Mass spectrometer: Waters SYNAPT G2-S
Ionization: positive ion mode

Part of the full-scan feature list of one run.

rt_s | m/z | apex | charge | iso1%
322 | 802.516 | 3.7e3 | 1 | 20
322 | 338.055 | 3.1e3 | 1 | 11
322 | 677.974 | 2.9e3 | 1 | 25
322 | 584.063 | 2.6e3 | - | -
322 | 720.011 | 2.1e3 | - | -
322 | 761.514 | 1.7e3 | - | -
323 | 351.000 | 3.0e4 | 1 | 8
323 | 579.998 | 2.9e4 | - | -
323 | 333.990 | 2.1e4 | - | -
323 | 169.985 | 2.0e4 | - | -
323 | 497.996 | 1.4e4 | - | -
323 | 826.007 | 1.2e4 | - | -
323 | 662.001 | 1.1e4 | - | -
323 | 744.004 | 1.1e4 | - | -
323 | 251.988 | 8.7e3 | - | -
323 | 415.993 | 5.2e3 | - | -
323 | 834.510 | 3.5e3 | - | -
323 | 759.976 | 2.4e3 | 1 | 38
326 | 784.974 | 7.5e3 | 1 | 17
326 | 702.971 | 7.1e3 | 1 | 18
326 | 620.969 | 5.9e3 | 1 | 14
326 | 128.953 | 5.9e3 | - | -
326 | 292.958 | 5.5e3 | 1 | 7
326 | 538.965 | 4.7e3 | - | -
326 | 374.961 | 2.3e3 | - | -
326 | 321.114 | 2.0e3 | - | -
326 | 456.963 | 1.9e3 | - | -
327 | 277.088 | 3.7e3 | 1 | 14
327 | 219.034 | 2.7e3 | - | -
327 | 181.008 | 2.7e3 | - | -
327 | 177.024 | 1.9e3 | - | -
327 | 404.031 | 1.7e3 | 1 | 18
329 | 428.186 | 2.9e3 | - | -
329 | 248.148 | 2.0e3 | - | -
331 | 382.049 | 9.3e3 | 1 | 17
331 | 123.055 | 3.5e3 | 1 | 8
332 | 338.086 | 5.2e4 | 1 | 15
332 | 360.067 | 9.2e3 | 1 | 19
332 | 184.036 | 6.4e3 | 1 | 9
332 | 398.023 | 2.9e3 | 1 | 16
332 | 361.070 | 1.7e3 | - | -
333 | 162.054 | 2.0e4 | 1 | 10
333 | 376.041 | 2.2e3 | 1 | 27
337 | 204.134 | 1.2e4 | 1 | 9
339 | 361.364 | 8.2e3 | - | -
341 | 246.132 | 3.6e3 | 1 | 10
341 | 166.086 | 3.3e3 | - | -
343 | 293.121 | 5.3e3 | 1 | 12
343 | 363.007 | 4.8e3 | 1 | 14
343 | 149.020 | 2.6e3 | - | -
343 | 309.095 | 2.3e3 | 1 | 14
344 | 271.139 | 3.1e4 | 1 | 10
344 | 127.039 | 1.7e4 | 1 | 8
344 | 325.052 | 8.8e3 | 1 | 15
344 | 347.033 | 5.8e3 | - | -
344 | 303.070 | 3.6e3 | 1 | 10
344 | 341.025 | 2.1e3 | - | -
345 | 270.180 | 3.7e3 | 1 | 13
345 | 123.055 | 1.9e3 | - | -
346 | 311.159 | 1.5e4 | 1 | 15
347 | 285.154 | 2.0e3 | - | -
348 | 240.122 | 4.9e3 | 1 | 13
350 | 304.164 | 1.8e3 | 1 | 19
351 | 245.160 | 7.7e3 | 1 | 10
353 | 241.154 | 6.1e3 | - | -
353 | 211.068 | 5.2e3 | 1 | 8
353 | 130.049 | 2.3e3 | - | -
353 | 233.050 | 1.8e3 | - | -
354 | 360.361 | 3.2e4 | - | -
355 | 198.086 | 3.7e3 | - | -
355 | 458.470 | 2.4e3 | - | -
357 | 143.081 | 1.3e5 | 1 | 5
357 | 165.063 | 6.0e3 | - | -
357 | 215.138 | 2.4e3 | - | -
357 | 101.071 | 2.2e3 | - | -
358 | 207.112 | 5.3e3 | 1 | 16
358 | 281.148 | 3.3e3 | 1 | 19
359 | 160.107 | 5.1e3 | - | -
363 | 338.086 | 7.6e4 | 1 | 13
363 | 162.054 | 2.7e4 | 1 | 9
363 | 360.067 | 5.8e3 | 1 | 17
363 | 376.041 | 4.3e3 | 1 | 16
363 | 184.036 | 4.0e3 | 1 | 10
363 | 285.155 | 3.0e3 | 1 | 14
364 | 223.107 | 2.2e4 | 1 | 11
365 | 190.118 | 1.9e3 | - | -
369 | 271.139 | 2.4e4 | 1 | 11
369 | 293.121 | 2.0e3 | - | -
373 | 447.090 | 2.4e3 | - | -
376 | 297.143 | 2.7e5 | 1 | 12
376 | 192.101 | 8.1e3 | 1 | 12
376 | 253.154 | 3.6e3 | 1 | 15
376 | 255.133 | 3.1e3 | 1 | 10
376 | 210.112 | 1.9e3 | - | -
380 | 162.112 | 2.8e5 | 1 | 6
380 | 103.039 | 1.5e4 | 1 | 5
381 | 102.091 | 4.4e3 | 1 | 4
382 | 132.076 | 2.6e4 | 1 | 5
386 | 226.107 | 7.8e3 | 1 | 19
390 | 144.101 | 3.3e3 | 1 | 8
390 | 290.148 | 2.8e3 | 1 | 7
394 | 297.143 | 3.4e5 | 1 | 12
394 | 253.154 | 4.0e3 | 1 | 14
394 | 255.133 | 3.3e3 | 1 | 22
395 | 192.101 | 8.7e3 | 1 | 11
395 | 190.118 | 2.7e3 | 1 | 13
395 | 210.112 | 2.4e3 | - | -
395 | 447.090 | 2.4e3 | - | -
398 | 146.092 | 5.1e4 | 1 | 6
398 | 128.081 | 2.7e3 | - | -
398 | 104.070 | 1.9e3 | - | -
399 | 129.065 | 2.4e3 | 1 | 8
401 | 127.050 | 2.0e3 | 1 | 8
403 | 176.103 | 1.0e4 | 1 | 7
405 | 365.104 | 2.3e4 | 1 | 12
405 | 381.078 | 1.1e4 | 1 | 14
405 | 226.107 | 7.6e3 | 1 | 15
405 | 145.049 | 1.8e3 | - | -
406 | 229.154 | 1.0e5 | 1 | 9
406 | 289.175 | 1.7e3 | 1 | 24
407 | 124.087 | 3.6e3 | 1 | 10
407 | 247.165 | 1.9e3 | - | -
408 | 257.160 | 2.3e3 | 1 | 17
409 | 338.086 | 1.8e3 | 1 | 17
410 | 301.150 | 9.3e3 | 1 | 16
410 | 284.171 | 3.4e3 | 1 | 17
411 | 295.128 | 4.7e3 | 1 | 18
411 | 350.100 | 2.3e3 | 1 | 33
411 | 535.086 | 2.2e3 | 1 | 28
411 | 491.098 | 2.0e3 | 1 | 19
411 | 475.124 | 1.9e3 | 1 | 20
412 | 313.138 | 3.2e3 | 1 | 20
413 | 231.170 | 2.7e4 | 1 | 12
414 | 160.108 | 1.2e4 | 1 | 7
414 | 448.058 | 1.8e3 | - | -
414 | 432.085 | 1.8e3 | - | -
415 | 217.129 | 6.4e4 | 1 | 8
415 | 200.102 | 4.1e3 | - | -
415 | 158.081 | 3.2e3 | - | -
415 | 407.184 | 2.0e3 | 1 | 30
415 | 157.097 | 1.9e3 | - | -
416 | 340.185 | 3.4e3 | 1 | 15
418 | 127.050 | 4.9e3 | - | -
418 | 259.092 | 3.2e3 | 1 | 19
419 | 171.113 | 3.2e3 | 1 | 9
420 | 146.117 | 1.9e4 | 1 | 7
420 | 296.160 | 1.7e3 | 1 | 16
422 | 126.055 | 3.1e3 | 1 | 5
422 | 259.164 | 2.3e3 | 1 | 15
422 | 279.133 | 2.0e3 | 1 | 18
423 | 288.227 | 5.8e3 | 1 | 14
424 | 176.128 | 5.9e3 | 1 | 8
424 | 350.100 | 1.9e3 | - | -
426 | 294.144 | 5.0e3 | 1 | 18
426 | 229.118 | 4.7e3 | 1 | 15
426 | 168.065 | 2.3e3 | 1 | 7
426 | 254.102 | 2.0e3 | - | -
427 | 170.092 | 6.6e3 | 1 | 11
427 | 514.532 | 2.7e3 | - | -
427 | 274.091 | 2.1e3 | - | -
428 | 203.138 | 2.6e3 | 1 | 13
430 | 160.133 | 8.6e4 | 1 | 8
430 | 281.149 | 1.3e4 | 1 | 19
430 | 101.059 | 8.0e3 | 1 | 7
432 | 311.160 | 2.7e3 | 1 | 20
436 | 267.133 | 1.3e6 | 1 | 12
436 | 533.258 | 6.0e3 | 1 | 24
436 | 130.086 | 4.6e3 | 1 | 11
436 | 172.096 | 4.3e3 | - | -
436 | 223.144 | 3.3e3 | 1 | 14
436 | 126.091 | 3.1e3 | 1 | 9
436 | 289.115 | 2.9e3 | 1 | 19
436 | 305.089 | 2.7e3 | 1 | 14
436 | 225.123 | 2.3e3 | - | -
438 | 217.154 | 1.6e4 | 1 | 13
440 | 258.109 | 7.8e3 | 1 | 9
440 | 318.190 | 5.1e3 | 1 | 23
440 | 104.107 | 3.2e3 | 1 | 7
440 | 317.160 | 1.9e3 | 1 | 22
442 | 233.149 | 2.9e3 | - | -
442 | 168.065 | 2.3e3 | - | -
443 | 297.144 | 2.8e4 | 1 | 14
443 | 254.102 | 2.2e3 | 1 | 18
444 | 189.123 | 1.9e4 | 1 | 10
444 | 281.149 | 9.2e3 | 1 | 15
444 | 129.102 | 7.5e3 | 1 | 7
444 | 168.076 | 2.3e3 | 1 | 10
445 | 229.118 | 1.3e4 | 1 | 13
446 | 182.081 | 6.8e3 | 1 | 11
446 | 342.153 | 6.4e3 | 1 | 21
446 | 311.159 | 2.6e3 | - | -
446 | 316.175 | 2.0e3 | - | -
446 | 262.127 | 1.8e3 | - | -
449 | 196.096 | 6.5e3 | 1 | 13
450 | 267.133 | 1.1e6 | 1 | 12
450 | 225.123 | 2.2e3 | - | -
451 | 533.258 | 4.0e3 | 1 | 28
451 | 223.143 | 3.6e3 | 1 | 17
451 | 289.115 | 2.3e3 | - | -
451 | 305.089 | 1.9e3 | 1 | 12
454 | 266.159 | 2.2e4 | 1 | 19
454 | 318.190 | 7.9e3 | 1 | 16
454 | 353.134 | 3.0e3 | 1 | 15
454 | 707.219 | 2.3e3 | 1 | 34
455 | 365.104 | 2.2e4 | 1 | 12
455 | 381.078 | 1.3e4 | 1 | 12
455 | 327.154 | 1.7e3 | - | -
456 | 422.143 | 1.9e3 | 1 | 32
457 | 392.132 | 1.0e4 | 1 | 22
459 | 361.171 | 4.0e3 | 1 | 16
460 | 229.118 | 2.7e4 | 1 | 12
460 | 182.081 | 1.3e4 | 1 | 10
460 | 357.165 | 2.0e3 | 1 | 20
460 | 283.041 | 1.8e3 | - | -
461 | 289.150 | 1.4e4 | 1 | 15
461 | 261.144 | 3.5e3 | - | -
461 | 132.065 | 3.5e3 | 1 | 10
461 | 449.117 | 2.5e3 | 1 | 25
462 | 262.127 | 2.8e3 | 1 | 17
463 | 422.194 | 3.5e3 | 1 | 30
464 | 196.096 | 2.2e4 | 1 | 9
465 | 238.068 | 2.2e3 | - | -
466 | 304.174 | 1.0e4 | 1 | 16
466 | 327.094 | 3.1e3 | 1 | 19
466 | 311.121 | 2.7e3 | - | -
466 | 218.113 | 2.3e3 | - | -
467 | 156.102 | 4.2e3 | 1 | 9
467 | 334.185 | 3.5e3 | 1 | 17
468 | 422.142 | 3.0e3 | 1 | 22
470 | 392.132 | 1.2e4 | 1 | 17
470 | 486.194 | 4.9e3 | 1 | 25
471 | 382.075 | 9.8e3 | 1 | 22
471 | 206.044 | 5.9e3 | 1 | 12
473 | 248.112 | 1.1e4 | 1 | 11
474 | 289.149 | 9.1e3 | - | -
474 | 256.080 | 2.1e3 | - | -
474 | 189.087 | 1.8e3 | - | -
476 | 286.139 | 7.9e3 | 1 | 16
476 | 422.193 | 2.6e3 | 1 | 30
477 | 437.237 | 1.9e3 | 1 | 27
478 | 290.159 | 1.8e4 | 1 | 16
478 | 212.052 | 3.5e3 | - | -
478 | 238.068 | 2.6e3 | - | -
478 | 328.138 | 2.5e3 | 1 | 22
479 | 311.120 | 2.6e3 | - | -
479 | 327.094 | 2.4e3 | 1 | 17
479 | 266.122 | 2.2e3 | - | -
480 | 334.184 | 3.3e3 | 1 | 20
482 | 486.195 | 4.8e3 | 1 | 18
483 | 382.075 | 1.0e4 | 1 | 19
483 | 206.044 | 5.6e3 | - | -
484 | 241.128 | 9.8e3 | 1 | 12
486 | 332.169 | 2.3e3 | - | -
487 | 175.071 | 7.2e3 | - | -
487 | 157.060 | 2.4e3 | - | -
488 | 276.143 | 2.2e4 | 1 | 12
488 | 262.128 | 9.8e3 | 1 | 11
488 | 314.122 | 6.5e3 | 1 | 16
488 | 121.064 | 1.9e3 | 1 | 15
488 | 138.091 | 1.9e3 | - | -
490 | 413.237 | 3.0e3 | 1 | 21
490 | 437.237 | 2.9e3 | - | -
490 | 299.109 | 2.5e3 | - | -
491 | 290.159 | 3.3e4 | 1 | 14
491 | 212.052 | 8.5e3 | 1 | 6
491 | 130.049 | 2.6e3 | 1 | 9
493 | 255.133 | 2.7e4 | 1 | 13
494 | 210.112 | 3.2e3 | - | -
494 | 311.123 | 2.2e3 | - | -
494 | 124.087 | 2.1e3 | - | -
495 | 176.066 | 3.0e3 | - | -
495 | 223.118 | 2.5e3 | - | -
496 | 356.133 | 5.5e3 | 1 | 21
497 | 227.113 | 3.0e3 | - | -
497 | 315.083 | 2.3e3 | 1 | 18
497 | 170.092 | 2.1e3 | - | -
497 | 178.070 | 1.7e3 | - | -
497 | 334.337 | 1.7e3 | - | -
498 | 259.128 | 3.6e3 | 1 | 17
498 | 355.072 | 1.8e3 | - | -
499 | 276.143 | 3.3e4 | 1 | 11
499 | 175.071 | 1.2e4 | - | -
499 | 157.060 | 4.6e3 | - | -
500 | 262.128 | 1.5e4 | 1 | 11
500 | 453.123 | 7.7e3 | 1 | 23
500 | 178.950 | 2.8e3 | - | -
500 | 303.154 | 2.3e3 | - | -
502 | 259.139 | 2.3e3 | 1 | 15
504 | 311.122 | 3.0e3 | - | -
504 | 306.154 | 2.8e3 | 1 | 17
504 | 334.185 | 2.0e3 | - | -
504 | 313.139 | 2.0e3 | - | -
506 | 223.118 | 2.8e3 | 1 | 11
507 | 176.066 | 4.6e3 | - | -
509 | 467.248 | 2.7e4 | 1 | 23
510 | 259.128 | 3.8e3 | - | -
510 | 355.072 | 2.0e3 | 1 | 21
510 | 178.071 | 2.0e3 | - | -
510 | 213.123 | 1.8e3 | - | -
511 | 245.113 | 3.7e3 | 1 | 16
511 | 303.153 | 1.9e3 | - | -
512 | 365.173 | 1.5e4 | 1 | 16
512 | 453.123 | 1.2e4 | 1 | 22
512 | 298.051 | 4.2e3 | 1 | 12
513 | 261.144 | 1.3e4 | 1 | 14
513 | 277.092 | 2.4e3 | - | -
514 | 283.128 | 2.3e3 | - | -
515 | 306.154 | 4.4e3 | - | -
515 | 226.070 | 1.7e3 | - | -
516 | 297.144 | 1.1e5 | 1 | 13
516 | 226.107 | 6.4e3 | - | -
516 | 447.138 | 1.8e3 | 1 | 21
518 | 306.111 | 5.2e3 | 1 | 13
518 | 254.102 | 3.3e3 | 1 | 23
518 | 313.138 | 2.0e3 | 1 | 20
519 | 467.248 | 2.3e4 | 1 | 20
519 | 351.157 | 3.9e3 | 1 | 22
522 | 384.114 | 3.6e3 | 1 | 17
522 | 252.072 | 1.9e3 | - | -
523 | 245.112 | 6.1e3 | - | -
523 | 350.180 | 2.3e3 | 1 | 25
523 | 178.950 | 2.0e3 | - | -
524 | 298.052 | 4.3e3 | 1 | 10
524 | 342.117 | 2.3e3 | - | -
525 | 261.144 | 2.0e4 | 1 | 13
525 | 191.066 | 1.9e3 | 1 | 13
526 | 283.128 | 2.0e3 | - | -
526 | 401.119 | 1.9e3 | 1 | 29
527 | 473.174 | 5.7e3 | 1 | 25
529 | 319.149 | 2.0e3 | - | -
530 | 333.333 | 1.3e4 | - | -
530 | 248.112 | 5.4e3 | 1 | 15
530 | 126.055 | 3.0e3 | - | -
531 | 332.155 | 2.5e3 | 1 | 21
532 | 271.102 | 1.9e3 | - | -
534 | 332.330 | 6.0e4 | - | -
534 | 172.107 | 5.9e3 | 1 | 9
534 | 133.097 | 2.2e3 | - | -
535 | 527.156 | 3.1e3 | 1 | 23
535 | 241.030 | 3.0e3 | 1 | 11
535 | 543.129 | 2.9e3 | 1 | 24
536 | 203.150 | 1.2e5 | 1 | 8
536 | 158.128 | 5.9e3 | 1 | 6
536 | 116.070 | 4.7e3 | 1 | 9
537 | 473.174 | 4.3e3 | 1 | 29
537 | 309.165 | 2.6e3 | 1 | 27
537 | 191.066 | 2.3e3 | - | -
537 | 291.154 | 1.9e3 | - | -
538 | 319.149 | 2.2e3 | - | -
542 | 758.218 | 4.1e3 | 1 | 65
542 | 832.237 | 2.8e3 | 1 | 80
543 | 707.993 | 2.8e3 | 1 | 25
543 | 593.000 | 2.0e3 | 1 | 26
543 | 822.989 | 1.8e3 | 1 | 33
551 | 333.139 | 1.1e4 | 1 | 18
553 | 707.994 | 2.6e3 | 1 | 21
553 | 593.000 | 2.2e3 | - | -
553 | 822.988 | 1.9e3 | 1 | 30
563 | 225.123 | 2.1e4 | 1 | 12
563 | 130.086 | 8.4e3 | 1 | 6
564 | 333.139 | 1.3e4 | 1 | 16
565 | 412.122 | 2.9e3 | 1 | 17
566 | 247.139 | 1.9e3 | 1 | 18
566 | 353.111 | 1.8e3 | - | -
569 | 309.164 | 4.7e3 | 1 | 19
569 | 291.154 | 3.0e3 | 1 | 18
570 | 219.133 | 2.2e3 | - | -
576 | 348.139 | 2.9e3 | - | -
578 | 299.109 | 2.8e3 | 1 | 15
578 | 315.083 | 2.7e3 | 1 | 20
579 | 205.154 | 6.4e3 | 1 | 13
579 | 401.119 | 1.9e3 | 1 | 24
579 | 203.150 | 1.8e3 | 1 | 12
579 | 189.134 | 1.8e3 | - | -
582 | 837.297 | 1.9e3 | 1 | 30
584 | 297.144 | 9.0e4 | 1 | 13
584 | 262.139 | 3.8e3 | 1 | 13
585 | 759.219 | 2.9e3 | - | -
585 | 254.101 | 2.7e3 | - | -
586 | 348.139 | 5.7e3 | 1 | 14
588 | 469.104 | 3.8e3 | 1 | 19
589 | 526.125 | 2.0e3 | - | -
595 | 175.119 | 4.4e3 | 1 | 9
596 | 469.105 | 4.3e3 | 1 | 18
597 | 240.268 | 1.7e3 | - | -
603 | 291.129 | 2.4e3 | - | -
604 | 423.006 | 1.7e4 | 1 | 12
604 | 215.016 | 7.1e3 | 1 | 7
604 | 404.996 | 4.1e3 | - | -
604 | 615.032 | 3.6e3 | 1 | 20
604 | 328.956 | 2.9e3 | - | -
604 | 520.982 | 2.8e3 | - | -
604 | 410.955 | 1.9e3 | - | -
605 | 230.981 | 4.3e3 | 1 | 10
605 | 505.005 | 2.3e3 | 1 | 23
605 | 186.991 | 1.8e3 | - | -
606 | 407.029 | 6.9e4 | 1 | 21
606 | 444.980 | 7.3e3 | - | -
606 | 371.008 | 5.7e3 | 1 | 28
606 | 301.040 | 5.3e3 | 1 | 31
